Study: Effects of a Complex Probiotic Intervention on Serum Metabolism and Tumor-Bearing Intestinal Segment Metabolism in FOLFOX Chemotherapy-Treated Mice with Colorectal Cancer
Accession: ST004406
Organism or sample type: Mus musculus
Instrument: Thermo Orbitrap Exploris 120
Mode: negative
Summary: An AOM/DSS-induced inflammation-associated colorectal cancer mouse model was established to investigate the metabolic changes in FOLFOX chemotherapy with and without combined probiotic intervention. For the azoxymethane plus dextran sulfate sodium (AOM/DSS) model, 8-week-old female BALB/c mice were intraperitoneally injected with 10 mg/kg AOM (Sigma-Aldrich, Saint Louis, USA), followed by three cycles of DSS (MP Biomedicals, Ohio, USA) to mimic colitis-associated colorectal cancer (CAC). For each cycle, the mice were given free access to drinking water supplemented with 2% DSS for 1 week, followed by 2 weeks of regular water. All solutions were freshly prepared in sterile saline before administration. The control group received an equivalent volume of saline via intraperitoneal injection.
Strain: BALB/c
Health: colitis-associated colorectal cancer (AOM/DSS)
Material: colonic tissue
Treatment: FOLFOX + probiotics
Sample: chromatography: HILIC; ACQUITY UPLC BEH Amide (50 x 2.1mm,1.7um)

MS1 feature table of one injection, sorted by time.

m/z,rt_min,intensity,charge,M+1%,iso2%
1050.692,3.03,6.4e5,1,80,80
690.807,3.03,6.4e5,-,-,-
737.294,3.03,6.2e5,-,-,-
534.881,3.03,6.0e5,-,-,-
833.774,3.03,5.8e5,-,-,-
786.282,3.03,5.7e5,-,-,-
846.825,3.03,5.7e5,-,-,-
1082.698,3.03,5.4e5,1,41,-
1038.779,3.03,5.0e5,-,-,-
736.298,3.03,4.5e5,-,-,-
835.270,3.03,4.5e5,1,74,-
961.770,3.03,4.4e5,-,-,-
1040.779,3.03,4.4e5,-,-,-
902.729,3.03,4.3e5,-,-,-
1176.693,3.03,4.3e5,-,-,-
931.751,3.03,4.2e5,-,-,-
1030.727,3.03,4.2e5,-,-,-
951.718,3.03,4.1e5,-,-,-
953.216,3.03,4.1e5,1,95,64
1099.680,3.03,4.1e5,1,96,104
630.899,3.03,3.5e5,-,-,-
912.782,3.03,3.4e5,-,-,-
510.882,3.03,3.3e5,-,-,-
1000.708,3.03,3.2e5,-,-,-
1180.676,3.03,3.2e5,-,-,-
72.097,3.03,3.2e5,-,-,-
632.858,3.03,3.1e5,-,-,-
884.260,3.03,3.1e5,-,-,-
788.274,3.03,3.0e5,-,-,-
687.310,3.03,3.0e5,-,-,-
1049.697,3.03,2.9e5,-,-,-
785.287,3.03,2.8e5,-,-,-
353.208,3.03,2.7e5,-,-,-
1070.660,3.03,2.5e5,1,81,-
453.896,3.03,2.4e5,-,-,-
76.313,3.03,2.4e5,-,-,-
144.973,3.03,2.4e5,-,-,-
1031.228,3.03,2.3e5,-,-,-
1098.686,3.03,2.3e5,-,-,-
1168.640,3.03,2.1e5,-,-,-
